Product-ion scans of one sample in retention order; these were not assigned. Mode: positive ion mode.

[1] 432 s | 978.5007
167.056 (12) 196.108 (11) 202.105 (16) 242.203 (13) 271.236 (12)
285.179 (13) 304.995 (15) 318.218 (15) 341.184 (11) 346.206 (10)
364.228 (16) 365.154 (14) 365.242 (13) 432.220 (11) 475.366 (12)
490.842 (11) 649.149 (11) 668.768 (10) 677.287 (12) 919.495 (19)
920.483 (13) 978.494 (100)

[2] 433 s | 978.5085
97.067 (67) 195.080 (40) 205.011 (39) 205.052 (45) 243.185 (57)
317.161 (46) 353.155 (42) 355.151 (41) 424.247 (52) 436.302 (45)
476.344 (57) 484.258 (47) 547.477 (41) 554.358 (46) 577.529 (51)
638.288 (100) 677.927 (53) 849.312 (49) 858.452 (46) 918.470 (59)
919.474 (42) 974.508 (39)

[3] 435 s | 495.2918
135.000 (16) 139.072 (19) 143.086 (12) 146.036 (10) 181.099 (19)
185.078 (29) 191.069 (18) 200.134 (12) 203.145 (14) 213.161 (11)
223.116 (18) 233.084 (10) 247.088 (13) 267.084 (11) 351.308 (11)
383.160 (10) 383.187 (25) 416.969 (11) 433.354 (14) 436.269 (11)
450.274 (10) 495.290 (100)

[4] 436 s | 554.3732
191.072 (5) 191.108 (6) 197.231 (4) 213.041 (5) 229.163 (4)
279.161 (4) 303.210 (5) 315.200 (6) 341.325 (4) 357.203 (4)
371.233 (5) 383.251 (4) 389.264 (4) 397.206 (5) 402.330 (4)
413.338 (4) 418.266 (4) 447.210 (4) 447.282 (5) 519.277 (4)
552.382 (8) 554.370 (100)

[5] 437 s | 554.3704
123.115 (6) 153.053 (3) 186.120 (4) 251.125 (4) 255.169 (4)
273.161 (4) 319.223 (4) 331.209 (4) 333.170 (4) 340.322 (12)
341.318 (6) 367.335 (5) 389.250 (7) 398.266 (4) 409.248 (5)
410.277 (4) 447.305 (4) 497.289 (15) 498.308 (4) 538.464 (6)
548.048 (6) 554.369 (100)

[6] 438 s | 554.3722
98.014 (3) 159.115 (4) 186.121 (4) 189.110 (3) 233.107 (4)
261.104 (4) 268.125 (4) 280.163 (3) 283.265 (6) 286.190 (3)
318.174 (4) 340.330 (7) 356.072 (4) 381.263 (4) 399.165 (4)
426.269 (3) 432.391 (3) 447.304 (4) 489.217 (4) 497.288 (9)
498.296 (12) 554.374 (100)

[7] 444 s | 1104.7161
109.102 (11) 216.932 (12) 277.189 (10) 284.077 (17) 300.291 (14)
313.265 (16) 373.224 (11) 416.055 (10) 425.378 (11) 485.272 (13)
491.303 (11) 665.617 (23) 681.524 (11) 682.646 (100) 683.565 (16)
683.644 (65) 700.711 (12) 712.754 (11) 748.450 (14) 753.608 (10)
868.483 (10) 1019.440 (11)

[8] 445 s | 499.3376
102.040 (7) 144.076 (8) 149.089 (8) 161.063 (6) 165.094 (7)
177.050 (8) 179.018 (7) 179.077 (6) 211.105 (9) 211.162 (7)
221.046 (10) 233.056 (8) 241.141 (8) 251.161 (6) 254.156 (6)
329.249 (6) 346.232 (7) 394.318 (8) 423.234 (6) 439.290 (7)
497.293 (20) 499.340 (100)

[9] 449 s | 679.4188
135.080 (1) 166.098 (1) 177.125 (1) 184.075 (2) 236.168 (1)
261.249 (1) 297.196 (1) 300.263 (1) 324.188 (2) 325.195 (1)
351.238 (1) 372.219 (1) 379.070 (1) 423.348 (1) 425.304 (1)
438.824 (1) 473.240 (1) 514.428 (1) 622.375 (1) 677.393 (1)
677.423 (1) 679.420 (100)

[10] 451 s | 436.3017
121.087 (12) 121.974 (10) 126.136 (13) 133.100 (13) 135.111 (19)
136.119 (9) 163.140 (12) 169.088 (12) 177.164 (34) 189.165 (21)
210.986 (10) 219.133 (15) 227.177 (9) 259.243 (25) 261.188 (9)
261.235 (13) 269.098 (10) 296.181 (20) 324.176 (41) 325.175 (25)
328.150 (9) 436.305 (100)

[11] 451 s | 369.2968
105.073 (14) 165.976 (12) 260.135 (9) 276.982 (7) 324.195 (10)
342.241 (8) 352.049 (13) 366.377 (7) 369.292 (100)

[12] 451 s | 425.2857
95.088 (10) 109.098 (10) 141.022 (9) 145.099 (6) 156.080 (4)
157.103 (8) 159.115 (5) 161.094 (7) 166.093 (9) 175.141 (9)
183.043 (5) 213.163 (5) 220.111 (5) 222.145 (6) 237.988 (5)
239.182 (4) 249.150 (5) 251.187 (5) 253.121 (6) 257.167 (12)
311.146 (9) 425.289 (100)

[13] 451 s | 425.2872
105.066 (10) 109.079 (9) 109.100 (9) 123.119 (14) 133.097 (7)
137.060 (9) 145.105 (12) 181.126 (8) 189.091 (7) 201.169 (11)
203.155 (8) 226.173 (8) 251.180 (14) 257.223 (8) 300.937 (9)
311.055 (8) 322.144 (8) 325.233 (7) 351.265 (11) 396.322 (11)
407.349 (7) 425.284 (100)

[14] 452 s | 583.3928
131.087 (4) 175.134 (4) 233.165 (3) 246.112 (8) 275.196 (3)
284.129 (4) 353.209 (3) 357.275 (5) 366.335 (5) 389.252 (10)
397.242 (5) 413.343 (4) 416.378 (6) 434.969 (5) 443.295 (5)
465.155 (4) 487.325 (4) 505.279 (4) 505.330 (4) 528.701 (6)
558.028 (8) 583.394 (100)

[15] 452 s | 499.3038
112.081 (5) 148.082 (4) 158.077 (3) 159.121 (4) 165.088 (18)
181.125 (11) 183.101 (3) 199.141 (3) 236.133 (5) 237.146 (3)
240.136 (3) 253.166 (3) 268.091 (3) 269.015 (4) 289.775 (3)
325.235 (6) 413.316 (4) 414.309 (3) 422.302 (3) 424.366 (3)
441.323 (3) 499.303 (100)

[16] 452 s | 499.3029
97.100 (6) 145.094 (5) 152.113 (6) 165.086 (18) 181.097 (6)
181.122 (23) 183.130 (7) 192.132 (5) 199.104 (8) 201.173 (6)
208.133 (8) 217.111 (5) 236.125 (24) 237.200 (5) 253.181 (4)
265.119 (5) 345.173 (5) 405.344 (5) 442.353 (4) 466.315 (6)
497.309 (5) 499.303 (100)

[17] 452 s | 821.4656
146.983 (4) 183.122 (4) 201.167 (5) 211.156 (5) 219.083 (5)
243.175 (5) 262.182 (4) 291.037 (4) 335.176 (7) 346.703 (7)
350.213 (5) 355.196 (5) 414.305 (5) 546.273 (4) 562.395 (5)
591.373 (5) 645.524 (5) 701.569 (4) 785.282 (4) 801.522 (6)
805.482 (6) 821.470 (100)

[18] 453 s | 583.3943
118.085 (12) 130.130 (9) 139.110 (8) 180.184 (8) 188.150 (8)
213.123 (8) 256.166 (9) 274.922 (9) 280.155 (8) 338.025 (8)
343.218 (8) 368.039 (8) 371.842 (8) 414.015 (8) 467.367 (7)
475.983 (11) 503.048 (11) 523.327 (8) 545.383 (8) 558.012 (12)
581.458 (8) 583.391 (100)

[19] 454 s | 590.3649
155.065 (12) 166.064 (12) 223.095 (14) 234.151 (14) 235.120 (10)
260.129 (12) 262.134 (19) 265.186 (11) 280.156 (34) 281.154 (12)
391.239 (11) 418.215 (31) 487.247 (39) 488.262 (10) 530.244 (13)
530.346 (53) 531.239 (32) 531.347 (15) 531.958 (11) 532.258 (19)
533.256 (12) 590.369 (100)

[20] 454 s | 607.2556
133.104 (13) 135.120 (11) 145.094 (11) 147.141 (10) 159.120 (10)
184.071 (19) 217.186 (15) 224.123 (10) 411.361 (37) 486.229 (10)
501.231 (17) 502.243 (18) 503.234 (18) 513.217 (9) 529.218 (28)
539.211 (13) 547.226 (17) 548.238 (20) 589.245 (44) 590.236 (21)
591.254 (14) 607.258 (100)

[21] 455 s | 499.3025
109.059 (4) 162.129 (6) 165.072 (5) 175.081 (4) 180.148 (3)
190.125 (6) 198.079 (5) 206.120 (4) 208.131 (4) 209.116 (4)
216.083 (4) 218.122 (4) 234.098 (3) 236.130 (17) 237.134 (5)
264.210 (3) 272.177 (4) 311.209 (4) 327.211 (3) 329.215 (4)
342.235 (4) 499.303 (100)

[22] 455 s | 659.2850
109.060 (13) 131.085 (12) 142.027 (12) 159.118 (25) 189.963 (11)
219.176 (11) 249.128 (24) 257.164 (13) 262.176 (13) 268.128 (12)
314.075 (13) 368.178 (14) 375.178 (11) 441.346 (12) 451.764 (15)
522.220 (12) 538.368 (11) 551.257 (11) 601.498 (11) 642.426 (11)
657.398 (18) 659.290 (100)

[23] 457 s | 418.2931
107.052 (14) 111.089 (15) 125.090 (9) 133.125 (3) 149.105 (12)
155.063 (7) 161.093 (9) 169.086 (11) 201.076 (7) 243.169 (12)
304.158 (8) 306.170 (22) 307.150 (12) 381.136 (12) 404.045 (7)
416.272 (8) 418.289 (100)

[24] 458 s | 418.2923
95.084 (6) 137.061 (8) 143.118 (4) 152.092 (4) 153.053 (5)
155.071 (6) 179.042 (5) 179.148 (6) 193.122 (4) 196.989 (5)
215.088 (4) 229.145 (4) 232.100 (4) 237.161 (4) 251.111 (7)
306.114 (5) 306.173 (11) 359.237 (4) 362.225 (6) 381.051 (4)
411.846 (4) 418.290 (100)

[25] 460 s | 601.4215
135.121 (25) 173.123 (20) 179.144 (19) 195.102 (23) 233.193 (24)
286.252 (25) 313.199 (48) 331.211 (44) 361.206 (31) 389.250 (58)
429.280 (30) 430.273 (30) 447.300 (100) 448.302 (25) 474.341 (26)
482.368 (24) 505.339 (42) 506.327 (30) 521.398 (19) 543.376 (46)
563.385 (30) 564.377 (30)

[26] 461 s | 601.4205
157.126 (40) 175.135 (66) 221.082 (28) 233.183 (30) 239.088 (24)
313.197 (23) 314.210 (28) 331.207 (49) 389.247 (79) 390.263 (50)
409.272 (27) 447.287 (79) 447.319 (44) 448.287 (35) 491.255 (24)
503.344 (29) 505.332 (100) 506.338 (39) 543.391 (49) 558.004 (39)
563.374 (32) 564.376 (38)

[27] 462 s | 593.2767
98.103 (3) 123.083 (3) 133.103 (3) 144.092 (3) 151.103 (3)
173.119 (3) 235.149 (3) 262.143 (4) 263.149 (5) 281.140 (3)
341.211 (3) 460.216 (5) 461.225 (3) 492.264 (3) 505.233 (6)
530.352 (5) 531.349 (3) 533.248 (29) 534.255 (13) 590.364 (5)
591.372 (11) 593.272 (100)

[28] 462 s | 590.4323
108.085 (30) 117.090 (53) 157.117 (42) 175.138 (78) 215.150 (28)
233.172 (84) 251.095 (28) 262.147 (47) 280.143 (54) 356.189 (27)
358.200 (28) 367.265 (40) 528.332 (42) 530.356 (90) 533.193 (28)
533.254 (100) 534.266 (50) 564.237 (27) 578.247 (27) 587.406 (41)
588.350 (82) 588.408 (41)

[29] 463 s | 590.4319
99.081 (5) 108.083 (5) 117.092 (5) 175.139 (7) 262.145 (10)
263.148 (5) 281.139 (25) 291.237 (7) 309.223 (7) 313.210 (7)
331.215 (11) 334.316 (5) 422.260 (5) 461.252 (6) 479.229 (11)
530.356 (10) 531.327 (5) 533.250 (100) 534.261 (16) 587.384 (8)
588.341 (10) 588.403 (7)

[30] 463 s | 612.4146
202.113 (3) 233.173 (5) 234.093 (4) 235.133 (3) 239.095 (4)
292.189 (3) 313.192 (4) 313.209 (4) 319.208 (3) 326.212 (4)
354.983 (4) 356.147 (3) 367.294 (3) 437.685 (3) 506.337 (4)
539.249 (19) 540.235 (4) 609.255 (8) 609.432 (6) 610.359 (4)
610.428 (7) 612.414 (100)

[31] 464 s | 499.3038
156.039 (1) 157.104 (1) 175.082 (1) 197.139 (1) 208.133 (2)
219.067 (1) 242.148 (1) 300.191 (1) 309.173 (1) 335.175 (1)
335.220 (22) 336.226 (1) 343.195 (2) 355.222 (1) 414.275 (1)
439.318 (1) 441.889 (1) 442.288 (2) 457.325 (2) 497.308 (1)
497.357 (2) 499.307 (100)

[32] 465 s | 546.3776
123.078 (37) 157.085 (36) 182.043 (34) 227.032 (44) 233.152 (36)
243.087 (38) 258.166 (59) 284.117 (36) 289.065 (44) 292.164 (54)
322.119 (89) 327.967 (34) 352.983 (44) 378.228 (57) 382.329 (49)
431.998 (33) 434.250 (100) 437.218 (91) 438.270 (35) 481.344 (37)
503.196 (36) 507.297 (43)

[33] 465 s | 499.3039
119.084 (3) 121.108 (4) 135.117 (4) 137.062 (4) 152.125 (4)
165.087 (4) 177.091 (4) 179.113 (6) 196.146 (4) 198.135 (4)
203.066 (3) 208.129 (3) 225.128 (7) 226.992 (3) 234.106 (4)
257.191 (4) 335.215 (16) 412.329 (6) 423.168 (4) 465.345 (4)
496.393 (5) 499.302 (100)

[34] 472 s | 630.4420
117.087 (71) 123.139 (49) 137.016 (38) 152.044 (49) 175.129 (42)
176.142 (67) 229.104 (39) 233.171 (64) 313.191 (51) 327.218 (62)
331.205 (90) 332.213 (39) 425.287 (46) 447.295 (100) 505.339 (88)
506.340 (43) 522.400 (61) 546.364 (54) 563.378 (61) 568.422 (49)
572.379 (83) 609.437 (42)

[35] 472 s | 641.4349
217.082 (3) 233.172 (4) 234.178 (3) 257.150 (4) 263.227 (4)
313.170 (4) 313.199 (4) 324.193 (3) 331.182 (4) 331.203 (3)
331.227 (5) 352.058 (4) 363.205 (4) 379.267 (4) 389.251 (5)
409.196 (3) 505.307 (4) 559.377 (4) 621.435 (4) 639.342 (4)
639.392 (4) 641.432 (100)

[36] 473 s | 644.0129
184.067 (6) 195.096 (6) 207.081 (4) 210.116 (4) 230.148 (5)
264.153 (4) 277.104 (5) 277.133 (4) 279.126 (5) 280.138 (5)
370.256 (5) 396.363 (4) 411.288 (4) 415.230 (5) 475.340 (5)
495.331 (4) 542.291 (5) 576.476 (4) 641.360 (5) 641.429 (83)
641.932 (100) 642.426 (46)

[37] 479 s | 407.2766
107.082 (13) 133.101 (24) 149.092 (23) 151.074 (16) 159.090 (11)
161.151 (15) 171.118 (11) 173.098 (13) 183.024 (47) 187.113 (14)
207.118 (20) 245.150 (11) 255.170 (11) 295.151 (69) 305.187 (11)
321.258 (11) 327.342 (11) 363.312 (11) 369.006 (11) 373.296 (12)
391.297 (14) 407.273 (100)

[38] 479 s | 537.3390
121.062 (9) 139.079 (12) 153.053 (10) 166.047 (10) 167.074 (10)
200.105 (9) 208.139 (8) 213.077 (33) 236.125 (52) 237.075 (14)
242.168 (9) 249.117 (8) 254.138 (28) 260.123 (11) 272.146 (14)
293.174 (9) 384.269 (10) 421.263 (14) 425.212 (9) 425.270 (8)
535.321 (25) 537.337 (100)

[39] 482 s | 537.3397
113.016 (12) 139.076 (15) 149.057 (14) 167.073 (36) 187.109 (12)
195.063 (26) 196.073 (15) 209.119 (13) 212.064 (18) 213.074 (42)
214.077 (16) 277.173 (14) 365.072 (14) 365.195 (23) 423.196 (16)
425.213 (22) 445.358 (13) 477.315 (44) 478.332 (16) 519.407 (15)
535.318 (38) 537.340 (100)

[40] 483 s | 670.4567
101.072 (6) 117.089 (6) 119.959 (9) 160.091 (6) 169.118 (5)
171.063 (5) 195.102 (6) 207.121 (6) 239.245 (6) 274.152 (6)
304.171 (5) 331.194 (6) 396.236 (6) 419.289 (6) 436.812 (5)
437.295 (8) 445.906 (6) 563.372 (8) 622.028 (10) 623.034 (8)
637.404 (6) 670.456 (100)

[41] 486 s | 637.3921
209.079 (7) 210.133 (5) 211.096 (100) 212.098 (19) 219.177 (6)
262.194 (6) 271.118 (20) 292.149 (11) 299.188 (5) 351.232 (6)
405.226 (5) 413.240 (5) 465.235 (6) 486.207 (5) 525.275 (7)
526.262 (9) 576.369 (8) 577.386 (6) 578.379 (8) 635.374 (7)
635.476 (6) 637.390 (36)

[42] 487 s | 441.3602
95.089 (11) 109.103 (24) 121.098 (10) 136.122 (11) 145.100 (9)
147.083 (8) 165.166 (8) 175.144 (6) 179.142 (12) 201.090 (6)
232.210 (6) 233.224 (7) 255.209 (11) 258.187 (7) 259.251 (9)
275.215 (6) 365.335 (7) 373.170 (8) 422.371 (6) 423.234 (6)
424.319 (10) 441.358 (100)

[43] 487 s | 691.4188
105.074 (7) 125.123 (5) 147.118 (6) 151.074 (6) 203.186 (6)
235.237 (8) 263.163 (6) 275.148 (5) 287.157 (10) 303.201 (6)
305.122 (6) 309.119 (6) 314.210 (7) 315.305 (5) 350.205 (7)
514.218 (7) 534.405 (6) 549.482 (9) 649.226 (6) 688.460 (6)
689.458 (14) 691.420 (100)

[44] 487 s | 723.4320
107.101 (19) 121.099 (16) 137.130 (20) 171.136 (16) 205.195 (15)
217.121 (16) 237.116 (100) 255.118 (25) 267.275 (14) 274.194 (18)
297.136 (39) 316.158 (14) 323.154 (13) 348.127 (17) 381.183 (14)
398.407 (17) 449.299 (13) 527.353 (15) 549.341 (16) 567.333 (14)
721.427 (22) 723.431 (84)

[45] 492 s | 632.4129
211.092 (11) 216.106 (5) 244.134 (8) 248.070 (5) 262.140 (7)
266.138 (12) 290.141 (5) 293.170 (31) 294.175 (6) 308.148 (9)
404.194 (6) 448.300 (4) 460.271 (12) 518.258 (5) 520.294 (6)
521.244 (5) 570.376 (11) 572.395 (38) 573.395 (7) 629.409 (9)
630.394 (10) 632.418 (100)

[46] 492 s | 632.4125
99.044 (7) 159.119 (6) 211.091 (9) 216.098 (11) 216.136 (6)
232.082 (7) 234.153 (7) 244.136 (9) 262.152 (8) 280.153 (9)
293.161 (14) 294.178 (7) 308.142 (15) 430.341 (6) 435.294 (6)
460.270 (15) 463.335 (6) 572.379 (17) 573.392 (12) 629.313 (10)
630.392 (12) 632.409 (100)

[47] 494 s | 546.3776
137.054 (18) 139.064 (6) 163.072 (8) 165.049 (20) 170.110 (7)
175.150 (14) 183.064 (18) 184.067 (7) 201.078 (13) 203.013 (7)
209.075 (8) 258.139 (8) 304.107 (7) 377.190 (8) 432.255 (8)
434.253 (35) 437.208 (27) 488.303 (9) 489.316 (14) 543.432 (7)
544.359 (35) 546.375 (100)

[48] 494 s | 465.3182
130.048 (10) 137.059 (8) 141.054 (14) 147.066 (9) 165.052 (8)
187.111 (8) 189.164 (7) 195.103 (6) 197.131 (8) 239.056 (7)
241.025 (6) 266.165 (6) 311.191 (8) 325.163 (6) 346.807 (7)
353.191 (22) 355.201 (9) 363.308 (7) 399.311 (9) 411.359 (6)
463.300 (29) 465.314 (100)

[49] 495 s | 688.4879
111.083 (26) 121.097 (24) 157.116 (47) 219.089 (32) 233.175 (64)
255.149 (27) 313.198 (26) 371.214 (24) 371.240 (35) 389.254 (62)
390.246 (29) 447.290 (100) 448.300 (24) 503.318 (33) 505.332 (63)
506.336 (37) 563.374 (88) 621.422 (48) 679.454 (34) 680.474 (55)
685.418 (27) 686.492 (27)

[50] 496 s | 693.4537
97.066 (7) 125.092 (7) 135.077 (7) 144.114 (8) 155.142 (6)
189.111 (7) 193.074 (7) 211.095 (10) 221.117 (7) 227.124 (7)
240.101 (6) 311.294 (8) 437.222 (17) 438.237 (7) 447.290 (6)
496.344 (9) 505.353 (17) 506.356 (7) 691.397 (10) 691.454 (11)
691.510 (10) 693.452 (100)

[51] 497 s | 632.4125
121.100 (10) 124.086 (11) 166.067 (10) 171.068 (10) 205.120 (27)
221.116 (19) 223.062 (14) 248.129 (68) 249.129 (19) 266.137 (35)
287.256 (10) 292.153 (15) 293.173 (38) 357.070 (22) 379.209 (12)
460.266 (15) 477.320 (22) 493.483 (12) 570.382 (10) 572.387 (10)
630.410 (10) 632.412 (100)

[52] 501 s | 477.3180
95.086 (7) 123.115 (7) 153.053 (39) 155.059 (5) 169.192 (8)
171.060 (6) 185.048 (8) 198.077 (11) 251.082 (6) 253.047 (11)
254.068 (5) 269.008 (8) 336.185 (5) 365.159 (8) 365.195 (17)
366.194 (11) 367.201 (6) 395.195 (6) 397.298 (6) 401.369 (7)
475.314 (5) 477.321 (100)

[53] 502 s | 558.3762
124.110 (9) 156.062 (42) 163.113 (17) 180.137 (16) 181.122 (9)
190.118 (23) 197.077 (11) 208.135 (30) 218.115 (16) 234.115 (14)
236.127 (78) 254.138 (37) 276.116 (14) 305.136 (9) 305.168 (42)
334.128 (14) 388.244 (66) 446.254 (53) 448.271 (40) 500.374 (100)
501.377 (25) 558.376 (63)

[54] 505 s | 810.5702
184.071 (8) 185.043 (14) 201.037 (37) 202.043 (15) 203.053 (13)
204.059 (17) 312.119 (15) 313.121 (11) 348.294 (16) 349.294 (12)
418.331 (29) 432.351 (22) 474.352 (61) 475.367 (11) 582.361 (21)
610.389 (19) 611.394 (33) 630.515 (15) 640.399 (17) 792.554 (22)
793.587 (9) 810.568 (100)

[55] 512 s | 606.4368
149.097 (16) 189.130 (20) 190.124 (15) 191.122 (14) 207.141 (12)
217.127 (23) 219.135 (13) 235.133 (18) 236.136 (13) 248.122 (11)
258.154 (41) 259.150 (20) 276.163 (73) 277.163 (11) 294.176 (15)
322.166 (39) 323.161 (17) 336.181 (100) 337.183 (15) 364.168 (19)
434.293 (29) 435.290 (14)

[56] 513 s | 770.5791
95.086 (37) 138.090 (73) 139.095 (20) 156.104 (25) 182.082 (30)
184.073 (52) 195.169 (21) 217.100 (29) 245.228 (24) 255.209 (23)
261.219 (29) 273.221 (64) 278.251 (25) 290.245 (100) 291.232 (30)
293.102 (26) 300.287 (57) 308.258 (53) 402.334 (27) 420.347 (53)
591.516 (27) 663.490 (47)

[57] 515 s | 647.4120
181.052 (14) 195.059 (11) 217.112 (11) 232.105 (15) 235.133 (50)
236.140 (29) 251.065 (12) 260.129 (11) 263.126 (17) 274.104 (12)
280.164 (16) 281.137 (21) 299.144 (12) 305.277 (17) 397.262 (20)
427.338 (13) 475.379 (11) 534.310 (14) 538.340 (23) 587.388 (12)
645.469 (34) 647.412 (100)

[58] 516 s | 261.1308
150.065 (10) 164.103 (8) 178.068 (10) 183.074 (8) 184.097 (13)
203.050 (15) 206.078 (15) 245.167 (7) 251.029 (9) 261.128 (100)

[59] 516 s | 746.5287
95.087 (39) 155.145 (23) 175.135 (68) 184.073 (24) 186.122 (39)
233.175 (51) 257.118 (25) 283.115 (40) 389.255 (73) 447.294 (23)
481.327 (25) 505.339 (54) 506.341 (34) 563.393 (36) 580.490 (33)
602.507 (28) 603.543 (100) 604.538 (27) 605.536 (36) 621.424 (60)
737.496 (28) 744.474 (27)

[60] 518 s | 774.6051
125.100 (18) 143.115 (14) 147.115 (15) 151.111 (18) 163.145 (15)
184.072 (100) 259.239 (35) 265.267 (15) 276.270 (81) 277.266 (28)
282.281 (45) 293.163 (15) 294.277 (31) 295.114 (16) 295.278 (16)
300.286 (26) 410.360 (20) 558.524 (21) 576.534 (39) 594.539 (33)
601.524 (23) 717.493 (19)

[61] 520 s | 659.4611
143.071 (16) 193.086 (16) 221.081 (17) 223.144 (26) 234.109 (15)
239.089 (57) 249.114 (13) 251.138 (15) 269.150 (28) 307.202 (19)
327.189 (14) 353.206 (17) 418.271 (14) 443.313 (24) 465.326 (20)
487.306 (17) 577.455 (20) 578.458 (22) 599.438 (83) 600.431 (37)
656.456 (13) 659.466 (100)

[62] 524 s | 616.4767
165.091 (28) 167.064 (30) 177.057 (31) 195.056 (27) 195.103 (57)
196.068 (25) 197.150 (25) 208.151 (22) 209.048 (25) 213.077 (100)
214.080 (57) 226.131 (23) 253.071 (24) 271.132 (24) 281.170 (26)
337.233 (60) 338.234 (22) 345.218 (48) 364.191 (29) 373.218 (25)
525.397 (22) 540.024 (37)

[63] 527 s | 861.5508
149.059 (6) 163.112 (12) 219.174 (5) 267.122 (5) 415.176 (100)
416.178 (27) 417.180 (6) 471.237 (83) 472.242 (29) 527.301 (83)
528.302 (34) 563.229 (26) 564.229 (10) 581.244 (12) 582.239 (10)
619.288 (17) 620.294 (6) 637.306 (6) 675.353 (16) 731.411 (10)
732.422 (5) 861.553 (7)

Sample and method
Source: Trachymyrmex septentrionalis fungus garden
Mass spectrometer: maXis
Study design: Fungus garden extracts from Trachymyrmex septentrionalis ant colonies were profiled by LC-MS/MS to test an ion identity networking workflow. The design is observational across colonies, with methanol blanks and a standard mix.
Method: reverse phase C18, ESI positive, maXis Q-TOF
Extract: dichloromethane-methanol 2:1
Material: fungus garden
Latitude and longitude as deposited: 30.48 N, 84.38 W
Dataset: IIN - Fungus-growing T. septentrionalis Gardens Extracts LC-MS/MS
